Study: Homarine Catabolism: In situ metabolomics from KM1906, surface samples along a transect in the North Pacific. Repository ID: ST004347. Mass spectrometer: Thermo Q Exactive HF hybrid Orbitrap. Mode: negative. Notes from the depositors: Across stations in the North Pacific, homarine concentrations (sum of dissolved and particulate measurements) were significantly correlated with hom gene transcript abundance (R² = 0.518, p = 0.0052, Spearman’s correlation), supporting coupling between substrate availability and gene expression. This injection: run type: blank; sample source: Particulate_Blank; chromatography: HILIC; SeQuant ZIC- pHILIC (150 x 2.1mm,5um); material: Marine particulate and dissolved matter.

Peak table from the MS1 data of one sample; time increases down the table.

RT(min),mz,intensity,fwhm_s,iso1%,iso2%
21.27,179.057,4.7e4,8,-,-
21.29,212.241,7.7e4,11,-,-
21.30,124.051,1.7e5,6,-,-
21.30,72.008,6.5e4,5,-,-
21.30,138.030,6.5e4,9,-,-
21.30,61.037,4.6e4,7,-,-
21.30,114.985,4.2e4,5,-,-
21.32,188.954,6.5e4,34,-,-
21.33,230.967,6.5e4,23,-,-
21.33,96.056,5.0e4,9,-,-
21.33,134.984,4.8e4,14,-,-
21.33,156.056,3.5e4,6,-,-
21.35,98.035,7.0e4,10,-,-
21.35,263.912,5.4e4,8,-,-
21.35,87.019,5.0e4,5,-,-
21.35,139.050,4.0e4,5,-,-
21.36,203.935,3.8e4,10,-,-
21.38,157.086,4.8e4,7,-,-
21.41,137.035,1.2e5,19,-,-
21.41,128.034,5.8e4,9,-,-
21.41,215.068,5.2e4,7,-,-
21.41,143.071,4.1e4,13,-,-
21.42,100.039,6.5e4,15,-,-
21.42,174.067,6.1e4,8,-,-
21.42,129.030,5.2e4,19,-,-
21.45,216.089,9.5e4,15,-,-
21.45,205.073,6.8e4,8,-,-
21.45,132.019,5.9e4,13,-,-
21.45,93.018,4.9e4,22,-,-
21.45,135.067,4.8e4,14,-,-
21.47,156.908,6.7e4,33,-,-
21.47,185.083,5.6e4,13,-,-
21.47,158.016,5.5e4,15,-,-
21.47,176.046,5.5e4,7,-,-
21.48,263.912,8.1e4,11,-,-
21.48,136.978,5.7e4,19,-,-
21.50,93.008,2.0e5,5,-,-
21.50,119.024,1.7e5,5,-,-
21.50,89.013,9.8e4,24,-,-
21.50,120.019,9.0e4,14,-,-
